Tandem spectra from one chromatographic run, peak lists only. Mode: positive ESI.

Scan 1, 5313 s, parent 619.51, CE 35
(215.17,46)
(233.20,68)
(289.20,17)
(367.26,88)
(369.17,16)
(517.41,6)
(521.55,11)
(527.45,9)
(545.33,56)
(559.29,6)
(561.05,7)
(563.26,14)
(583.15,11)
(601.38,100)

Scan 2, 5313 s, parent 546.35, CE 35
(183.99,39)
(405.33,39)
(406.32,24)
(448.44,2)
(528.36,100)
(529.35,39)

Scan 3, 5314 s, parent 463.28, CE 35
(195.10,12)
(207.23,13)
(227.41,12)
(299.15,10)
(300.78,17)
(324.23,12)
(337.22,71)
(389.11,10)
(390.93,10)
(401.52,15)
(405.21,21)
(417.54,14)
(436.05,10)
(445.32,100)

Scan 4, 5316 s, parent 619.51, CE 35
(215.20,39)
(233.14,51)
(289.18,12)
(339.40,6)
(349.37,8)
(367.24,82)
(369.20,20)
(517.91,6)
(545.42,42)
(559.58,9)
(563.32,8)
(583.32,8)
(585.47,6)
(601.43,100)

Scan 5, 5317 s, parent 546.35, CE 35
(184.04,34)
(184.99,3)
(405.28,41)
(406.29,20)
(528.35,100)
(529.46,38)

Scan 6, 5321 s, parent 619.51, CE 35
(215.18,66)
(233.11,48)
(271.22,10)
(289.14,19)
(323.21,7)
(367.24,100)
(369.39,25)
(521.38,7)
(545.54,56)
(559.57,10)
(563.28,13)
(583.51,9)
(587.23,7)
(601.50,97)

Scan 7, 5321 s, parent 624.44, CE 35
(184.02,100)
(261.71,6)
(328.30,3)
(407.26,2)
(526.39,4)
(587.88,2)
(592.49,4)
(593.21,2)
(606.42,34)
(607.47,4)

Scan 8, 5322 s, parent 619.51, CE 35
(215.21,38)
(216.11,33)
(233.06,45)
(234.08,34)
(289.39,25)
(367.27,56)
(368.29,89)
(479.30,66)
(546.20,87)
(546.85,36)
(561.45,56)
(601.92,39)
(602.54,100)
(603.54,39)

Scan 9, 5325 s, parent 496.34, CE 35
(184.07,77)
(478.34,100)

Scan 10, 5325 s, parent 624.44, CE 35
(183.95,100)
(261.96,3)
(427.14,3)
(450.57,2)
(460.40,3)
(465.19,3)
(526.39,8)
(563.47,2)
(564.60,4)
(574.80,4)
(580.33,5)
(588.14,2)
(593.41,3)
(606.31,35)

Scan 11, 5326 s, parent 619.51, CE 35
(215.26,31)
(233.21,47)
(240.52,19)
(290.33,20)
(367.31,66)
(368.24,69)
(370.14,43)
(545.38,24)
(546.44,78)
(561.23,90)
(579.08,22)
(588.47,23)
(601.89,60)
(602.60,100)

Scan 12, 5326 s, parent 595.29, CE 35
(335.37,37)
(375.14,15)
(377.54,16)
(419.22,16)
(433.00,25)
(487.27,16)
(493.24,23)
(497.48,26)
(503.34,15)
(505.32,23)
(549.38,19)
(559.65,29)
(563.24,30)
(577.21,100)

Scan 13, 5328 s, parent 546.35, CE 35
(184.07,29)
(405.29,52)
(527.37,3)
(528.40,100)

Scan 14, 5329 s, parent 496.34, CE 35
(184.04,75)
(478.35,100)

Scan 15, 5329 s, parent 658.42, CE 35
(275.13,11)
(443.26,16)
(461.33,100)
(479.25,14)
(493.53,9)
(494.43,9)
(496.39,16)
(511.31,16)
(512.39,21)
(605.28,32)
(623.28,9)
(639.71,14)
(640.38,12)
(641.42,11)

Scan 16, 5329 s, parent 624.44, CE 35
(183.94,100)
(323.44,3)
(373.53,3)
(427.23,5)
(479.34,3)
(483.83,2)
(523.60,3)
(539.32,2)
(550.26,4)
(564.40,4)
(565.34,3)
(574.96,6)
(606.34,44)
(607.24,5)

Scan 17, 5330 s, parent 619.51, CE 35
(214.88,14)
(289.15,18)
(351.28,17)
(367.12,15)
(368.33,53)
(479.75,13)
(546.50,42)
(561.36,76)
(564.02,14)
(584.64,24)
(587.00,12)
(589.29,20)
(602.38,100)
(603.46,22)

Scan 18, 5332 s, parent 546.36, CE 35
(183.97,31)
(405.28,40)
(528.34,100)

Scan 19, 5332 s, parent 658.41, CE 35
(204.21,8)
(275.19,11)
(307.19,10)
(443.42,13)
(461.41,100)
(479.25,13)
(494.25,9)
(495.20,7)
(496.39,8)
(512.20,10)
(605.38,36)
(623.41,7)
(640.10,11)
(640.85,8)

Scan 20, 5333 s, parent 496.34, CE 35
(184.04,65)
(478.41,100)

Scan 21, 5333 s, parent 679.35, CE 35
(435.36,22)
(507.30,57)
(549.38,13)
(566.39,14)
(579.60,13)
(581.60,31)
(591.25,18)
(605.23,17)
(621.20,15)
(633.00,23)
(635.42,26)
(643.23,23)
(660.58,42)
(661.46,100)

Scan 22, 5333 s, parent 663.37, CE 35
(413.25,20)
(491.27,100)
(492.28,2)
(551.27,12)
(607.30,34)

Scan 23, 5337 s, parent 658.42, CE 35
(229.10,8)
(275.22,7)
(307.22,5)
(443.37,11)
(461.38,100)
(479.33,18)
(494.34,5)
(496.39,4)
(511.40,4)
(512.35,5)
(605.38,38)
(623.24,8)
(639.75,5)
(640.46,8)

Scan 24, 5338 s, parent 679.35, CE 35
(446.96,13)
(507.26,85)
(517.14,25)
(537.47,13)
(563.06,13)
(580.77,25)
(581.53,14)
(589.37,13)
(593.40,16)
(605.45,14)
(621.64,13)
(643.29,37)
(660.63,100)
(661.42,94)

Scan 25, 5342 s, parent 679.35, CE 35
(329.31,6)
(429.45,9)
(507.07,25)
(535.49,7)
(549.48,6)
(553.04,6)
(555.22,8)
(581.11,13)
(620.95,6)
(640.87,7)
(642.73,6)
(643.37,21)
(660.60,17)
(661.28,100)

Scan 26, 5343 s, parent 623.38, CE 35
(227.03,6)
(307.24,6)
(309.15,9)
(371.12,9)
(451.34,5)
(461.41,7)
(479.29,7)
(525.55,10)
(537.32,6)
(563.36,12)
(564.48,11)
(569.56,7)
(587.40,17)
(605.29,100)

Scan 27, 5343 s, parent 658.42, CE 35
(308.35,7)
(443.46,8)
(444.30,13)
(461.24,25)
(462.33,100)
(479.48,8)
(480.36,10)
(561.46,7)
(606.23,49)
(624.05,21)
(626.27,10)
(627.06,7)
(641.33,15)
(642.41,9)

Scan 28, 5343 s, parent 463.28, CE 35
(182.96,16)
(200.15,15)
(323.85,16)
(334.09,34)
(370.34,16)
(371.25,28)
(389.28,18)
(405.20,28)
(417.23,26)
(427.39,35)
(444.72,38)
(445.41,100)
(446.27,24)
(463.07,39)

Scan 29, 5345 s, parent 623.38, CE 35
(227.11,14)
(307.22,7)
(371.13,11)
(461.38,7)
(525.32,10)
(545.50,8)
(549.39,7)
(551.51,7)
(563.35,12)
(569.48,11)
(576.96,10)
(587.53,24)
(604.81,10)
(605.44,100)

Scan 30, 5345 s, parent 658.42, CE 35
(307.22,9)
(308.08,7)
(444.40,13)
(461.44,39)
(462.44,100)
(478.96,8)
(480.41,20)
(512.40,8)
(561.49,6)
(606.38,44)
(623.39,10)
(624.21,18)
(627.44,7)
(641.22,24)

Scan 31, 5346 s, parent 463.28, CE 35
(155.12,12)
(183.09,8)
(267.36,11)
(292.47,8)
(317.35,9)
(318.90,8)
(337.46,38)
(364.38,8)
(371.17,17)
(385.88,9)
(419.23,21)
(427.48,11)
(445.34,100)
(446.27,8)

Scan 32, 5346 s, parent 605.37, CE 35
(229.13,17)
(287.05,7)
(305.23,8)
(311.18,7)
(323.12,9)
(341.36,36)
(355.34,11)
(359.29,21)
(415.32,20)
(433.26,19)
(531.24,16)
(547.26,7)
(569.43,31)
(587.30,100)

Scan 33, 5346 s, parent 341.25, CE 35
(134.96,2)
(156.94,3)
(247.22,3)
(305.28,4)
(323.32,100)

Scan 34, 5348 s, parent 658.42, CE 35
(370.13,6)
(443.53,13)
(444.45,14)
(461.35,41)
(462.35,100)
(480.22,29)
(494.35,6)
(512.42,8)
(561.67,5)
(588.22,7)
(606.25,60)
(624.12,15)
(640.89,9)
(641.50,16)

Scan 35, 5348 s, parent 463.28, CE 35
(256.96,11)
(263.19,11)
(276.24,9)
(308.06,16)
(337.32,22)
(351.28,11)
(353.28,17)
(370.49,14)
(375.31,11)
(389.22,22)
(400.20,10)
(427.49,13)
(430.60,14)
(445.30,100)

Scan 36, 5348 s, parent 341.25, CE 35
(120.91,2)
(135.07,2)
(172.98,2)
(187.17,2)
(245.26,2)
(247.26,3)
(305.24,3)
(323.25,100)

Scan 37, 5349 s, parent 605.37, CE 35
(229.15,17)
(273.40,10)
(299.26,11)
(305.18,15)
(323.28,18)
(341.26,39)
(355.29,14)
(359.18,14)
(415.29,26)
(433.24,31)
(513.20,16)
(531.51,9)
(569.41,44)
(587.40,100)

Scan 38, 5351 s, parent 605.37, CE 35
(229.04,22)
(305.22,9)
(323.38,31)
(341.13,33)
(355.17,12)
(359.36,29)
(415.21,28)
(433.38,19)
(501.44,9)
(514.85,9)
(531.29,13)
(569.25,36)
(586.42,11)
(587.44,100)

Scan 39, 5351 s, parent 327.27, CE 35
(128.88,3)
(142.91,5)
(156.00,2)
(213.98,5)
(227.35,2)
(228.17,4)
(249.54,4)
(250.28,6)
(279.13,2)
(282.16,6)
(292.21,4)
(297.13,8)
(300.30,2)
(310.17,100)

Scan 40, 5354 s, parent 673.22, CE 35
(290.99,56)
(307.13,41)
(437.34,20)
(443.38,22)
(461.33,100)
(462.42,26)
(473.12,22)
(511.39,44)
(605.20,27)
(637.21,25)
(640.16,37)
(641.23,72)
(654.25,97)
(655.37,80)

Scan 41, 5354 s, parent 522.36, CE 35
(183.97,100)
(337.41,6)
(402.53,4)
(504.44,81)

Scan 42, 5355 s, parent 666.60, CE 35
(227.27,11)
(404.61,10)
(420.60,11)
(494.48,12)
(553.18,11)
(568.39,70)
(610.27,15)
(611.70,12)
(617.53,18)
(624.50,12)
(630.30,22)
(635.56,16)
(648.36,100)
(649.46,34)

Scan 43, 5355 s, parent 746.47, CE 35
(270.17,35)
(385.29,36)
(467.36,43)
(481.45,67)
(517.52,100)
(549.36,39)
(583.44,79)
(647.96,43)
(648.69,58)
(672.31,70)
(709.34,37)
(718.40,46)
(727.72,71)
(728.53,88)

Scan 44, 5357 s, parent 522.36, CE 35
(184.00,100)
(337.28,7)
(402.56,2)
(504.33,75)

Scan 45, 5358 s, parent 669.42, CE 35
(528.24,10)
(535.35,16)
(557.41,10)
(571.51,16)
(595.38,9)
(609.49,13)
(611.65,10)
(618.99,10)
(623.28,9)
(633.24,23)
(637.27,47)
(640.90,16)
(650.82,22)
(651.42,100)

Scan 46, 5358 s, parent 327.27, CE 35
(128.90,4)
(129.97,3)
(156.01,3)
(200.16,3)
(212.99,4)
(214.15,5)
(228.25,3)
(249.23,3)
(250.22,6)
(282.25,7)
(292.27,5)
(297.22,10)
(309.64,9)
(310.31,100)

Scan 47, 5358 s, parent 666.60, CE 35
(388.07,11)
(494.39,8)
(568.57,7)
(579.72,11)
(592.37,7)
(606.42,11)
(610.31,19)
(617.12,16)
(620.03,9)
(621.19,8)
(630.53,24)
(639.28,9)
(648.45,100)
(649.41,21)

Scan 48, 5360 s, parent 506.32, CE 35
(262.14,2)
(271.25,2)
(291.26,4)
(334.50,3)
(365.35,85)
(375.16,3)
(444.71,5)
(445.44,2)
(454.86,2)
(461.57,3)
(488.22,100)

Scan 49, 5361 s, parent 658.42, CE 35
(220.03,15)
(275.23,29)
(291.25,15)
(443.42,16)
(461.32,100)
(479.48,18)
(493.32,19)
(494.33,22)
(496.35,18)
(512.38,45)
(605.47,36)
(623.14,16)
(639.82,15)
(640.55,22)

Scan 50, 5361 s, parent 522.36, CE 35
(184.03,100)
(402.39,3)
(490.19,2)
(504.36,79)

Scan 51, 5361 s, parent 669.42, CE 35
(469.36,24)
(571.18,41)
(595.16,12)
(598.59,16)
(609.38,35)
(619.30,14)
(627.90,13)
(633.50,36)
(637.25,62)
(638.44,16)
(641.81,12)
(650.73,58)
(651.43,100)
(652.31,22)

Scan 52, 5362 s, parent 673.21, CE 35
(291.17,17)
(461.31,54)
(462.14,19)
(485.28,18)
(511.43,47)
(527.10,32)
(575.22,21)
(623.18,49)
(629.45,18)
(637.33,27)
(640.18,30)
(641.12,100)
(654.40,92)
(655.34,71)

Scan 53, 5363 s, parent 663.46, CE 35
(309.22,7)
(414.18,10)
(491.27,13)
(492.40,41)
(496.34,8)
(535.35,9)
(551.21,37)
(552.19,53)
(565.90,6)
(603.27,6)
(607.31,42)
(608.27,100)
(646.24,21)
(647.22,70)

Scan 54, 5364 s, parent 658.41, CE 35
(204.09,31)
(220.10,21)
(275.22,32)
(276.15,19)
(461.36,100)
(479.24,22)
(494.34,44)
(496.39,52)
(511.36,30)
(512.58,73)
(605.30,34)
(622.36,36)
(639.79,38)
(640.65,31)

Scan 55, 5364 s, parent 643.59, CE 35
(335.42,10)
(363.19,13)
(545.11,29)
(567.76,11)
(583.29,23)
(584.74,10)
(593.25,17)
(599.29,17)
(603.38,11)
(607.51,42)
(610.88,13)
(611.54,21)
(625.26,100)
(625.97,9)

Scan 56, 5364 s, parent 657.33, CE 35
(204.03,28)
(219.97,12)
(275.13,64)
(291.22,51)
(421.32,9)
(437.26,13)
(477.29,14)
(493.43,40)
(495.29,51)
(511.35,100)
(629.23,6)
(638.64,35)
(639.42,47)
(640.35,14)

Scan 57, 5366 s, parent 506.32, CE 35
(193.05,6)
(227.21,2)
(279.20,2)
(292.17,5)
(335.35,3)
(361.14,4)
(365.31,4)
(366.40,57)
(396.31,2)
(419.24,3)
(445.81,5)
(450.38,3)
(471.40,5)
(489.31,100)

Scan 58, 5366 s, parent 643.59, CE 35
(291.26,9)
(340.16,8)
(544.51,10)
(545.48,8)
(557.47,11)
(582.61,16)
(583.43,23)
(584.54,8)
(593.57,13)
(601.79,9)
(607.46,11)
(610.31,8)
(625.45,100)
(626.58,18)

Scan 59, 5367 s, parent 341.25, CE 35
(122.95,4)
(249.06,2)
(301.12,3)
(307.23,4)
(325.18,100)

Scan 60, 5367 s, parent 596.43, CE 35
(332.54,3)
(340.43,4)
(395.42,5)
(414.35,4)
(430.67,4)
(455.33,10)
(460.21,6)
(476.13,5)
(489.33,9)
(498.25,6)
(507.38,5)
(560.34,20)
(565.13,4)
(578.29,100)

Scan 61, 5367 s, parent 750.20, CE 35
(230.02,34)
(460.15,56)
(607.42,55)
(608.48,48)
(621.07,29)
(651.47,67)
(652.41,29)
(663.02,36)
(689.13,81)
(692.77,31)
(705.51,63)
(718.29,28)
(731.29,100)
(732.29,93)

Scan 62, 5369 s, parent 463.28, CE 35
(212.95,11)
(217.20,11)
(325.29,9)
(337.41,46)
(363.34,12)
(365.12,6)
(369.31,8)
(385.27,17)
(405.25,8)
(417.37,9)
(419.25,10)
(444.39,31)
(445.24,100)
(446.26,31)

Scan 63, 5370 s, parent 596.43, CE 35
(400.36,5)
(455.32,13)
(458.32,6)
(471.45,5)
(475.05,5)
(489.44,26)
(507.46,8)
(533.42,5)
(538.96,5)
(547.60,5)
(560.44,27)
(577.67,9)
(578.33,100)
(579.34,8)

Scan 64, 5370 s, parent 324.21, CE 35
(211.95,4)
(268.12,100)

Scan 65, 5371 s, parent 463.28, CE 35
(187.07,11)
(193.11,17)
(305.50,9)
(307.26,22)
(327.60,12)
(337.15,34)
(347.09,32)
(361.21,25)
(405.49,21)
(406.67,12)
(407.35,11)
(444.82,22)
(445.42,100)
(454.10,25)

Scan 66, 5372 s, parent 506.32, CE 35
(359.32,2)
(363.29,4)
(365.43,7)
(366.38,58)
(375.46,2)
(411.09,2)
(415.11,3)
(445.95,3)
(447.36,2)
(460.89,3)
(471.29,4)
(479.38,3)
(489.35,100)
(498.56,3)

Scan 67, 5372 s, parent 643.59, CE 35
(335.50,11)
(336.37,6)
(382.24,5)
(406.42,6)
(471.48,5)
(527.29,5)
(533.79,6)
(545.43,20)
(565.75,5)
(583.20,49)
(607.99,12)
(611.16,9)
(625.38,100)
(626.48,9)

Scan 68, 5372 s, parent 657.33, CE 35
(204.18,26)
(219.08,13)
(220.17,19)
(275.30,55)
(291.21,32)
(437.31,13)
(493.33,55)
(495.30,61)
(511.34,100)
(559.48,11)
(625.48,19)
(638.45,41)
(639.37,37)
(640.29,39)

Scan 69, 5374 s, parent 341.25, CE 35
(120.97,2)
(134.93,2)
(173.02,3)
(183.02,2)
(247.25,4)
(305.29,4)
(323.22,100)

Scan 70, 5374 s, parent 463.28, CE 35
(197.18,17)
(209.19,9)
(289.04,7)
(313.14,13)
(327.25,8)
(337.14,15)
(375.16,9)
(404.66,7)
(405.51,8)
(407.20,7)
(417.39,14)
(433.04,11)
(444.52,10)
(445.34,100)

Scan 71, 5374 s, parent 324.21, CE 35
(212.04,4)
(268.13,100)

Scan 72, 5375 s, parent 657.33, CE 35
(203.17,12)
(204.05,24)
(219.25,15)
(275.19,45)
(291.24,32)
(437.40,8)
(493.43,58)
(494.27,10)
(495.38,67)
(511.39,100)
(629.18,9)
(638.49,32)
(639.42,41)
(640.44,18)

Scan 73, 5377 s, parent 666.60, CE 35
(303.41,10)
(493.43,8)
(495.00,9)
(513.13,9)
(550.49,10)
(557.46,8)
(568.33,31)
(609.11,17)
(610.29,22)
(620.30,28)
(633.10,11)
(636.41,10)
(648.23,100)
(649.24,10)

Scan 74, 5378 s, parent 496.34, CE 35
(183.94,48)
(440.24,5)
(478.34,100)

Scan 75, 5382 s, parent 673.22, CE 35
(291.35,21)
(351.37,18)
(462.28,14)
(509.52,24)
(511.00,17)
(525.22,14)
(527.34,17)
(613.43,19)
(637.04,17)
(640.31,84)
(641.31,100)
(649.04,11)
(654.44,48)
(655.43,87)

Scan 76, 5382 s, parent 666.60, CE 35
(337.19,9)
(394.40,13)
(451.23,10)
(457.58,13)
(511.96,15)
(552.68,9)
(568.42,12)
(610.36,9)
(630.32,20)
(631.29,14)
(635.17,11)
(648.19,100)
(649.40,9)
(657.37,13)

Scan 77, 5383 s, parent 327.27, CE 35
(110.74,3)
(128.85,4)
(129.94,2)
(170.09,2)
(213.19,2)
(214.12,4)
(228.02,5)
(249.19,3)
(250.31,6)
(279.17,2)
(282.34,5)
(292.13,7)
(297.10,4)
(310.19,100)

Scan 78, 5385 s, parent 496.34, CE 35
(183.98,45)
(478.35,100)

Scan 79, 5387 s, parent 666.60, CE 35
(257.62,16)
(467.39,12)
(519.57,21)
(522.68,12)
(543.17,15)
(554.24,23)
(599.33,16)
(609.42,19)
(610.38,19)
(617.54,26)
(620.31,18)
(630.80,12)
(633.25,23)
(648.26,100)

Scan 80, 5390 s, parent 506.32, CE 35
(260.11,2)
(273.21,3)
(350.75,4)
(353.45,2)
(365.28,63)
(445.15,9)
(447.04,2)
(448.36,4)
(460.04,2)
(461.17,2)
(474.92,2)
(488.22,100)
(489.11,2)
(497.46,2)

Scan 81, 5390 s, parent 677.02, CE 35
(243.32,22)
(365.35,23)
(499.12,22)
(504.47,25)
(517.43,25)
(602.88,41)
(616.45,24)
(627.46,54)
(628.08,22)
(630.31,32)
(645.51,29)
(649.29,26)
(658.37,100)
(659.41,96)

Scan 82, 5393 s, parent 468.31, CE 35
(139.08,9)
(164.89,6)
(311.15,9)
(328.34,67)
(359.59,8)
(367.30,14)
(407.48,19)
(424.87,16)
(425.52,10)
(426.39,10)
(441.38,10)
(451.16,100)
(452.29,9)
(459.81,24)

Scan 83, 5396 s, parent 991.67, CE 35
(419.21,2)
(478.44,40)
(496.34,100)
(510.52,5)
(598.82,3)
(599.44,8)
(697.28,3)

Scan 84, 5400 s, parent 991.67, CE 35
(478.35,34)
(496.40,100)
(510.35,6)
(599.33,11)

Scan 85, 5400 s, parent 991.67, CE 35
(478.33,39)
(479.41,11)
(496.28,100)
(497.41,30)
(510.43,6)
(511.48,3)
(599.26,13)
(600.40,5)

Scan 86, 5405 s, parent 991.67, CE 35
(478.44,36)
(496.29,100)
(510.36,7)
(599.24,9)

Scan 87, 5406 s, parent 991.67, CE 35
(478.34,36)
(479.46,5)
(496.30,100)
(497.40,16)
(510.37,7)
(599.24,12)

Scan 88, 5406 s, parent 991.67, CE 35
(478.39,34)
(479.36,33)
(480.42,11)
(496.33,85)
(497.33,100)
(498.36,26)
(510.50,7)
(511.44,6)
(512.42,2)
(599.22,7)
(600.25,10)
(601.24,4)
(934.58,2)

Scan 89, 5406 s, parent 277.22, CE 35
(92.85,15)
(106.91,16)
(121.01,35)
(132.90,17)
(135.03,68)
(146.96,19)
(149.08,75)
(161.06,16)
(163.07,34)
(195.12,17)
(221.18,16)
(235.13,25)
(241.12,48)
(259.20,100)

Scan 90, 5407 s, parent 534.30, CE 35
(183.96,22)
(433.02,2)
(475.16,100)
(476.57,3)
(515.41,3)
(516.39,68)

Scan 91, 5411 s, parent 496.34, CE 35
(183.95,37)
(478.37,100)

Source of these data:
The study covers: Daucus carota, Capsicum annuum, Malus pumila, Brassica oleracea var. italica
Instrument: LTQ-FT (Thermo Fisher Scientific)
Run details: organism: Brassica oleracea var. italica; tissue: stalk and floret; isolate: KDRI2022_SE62_KP002
Data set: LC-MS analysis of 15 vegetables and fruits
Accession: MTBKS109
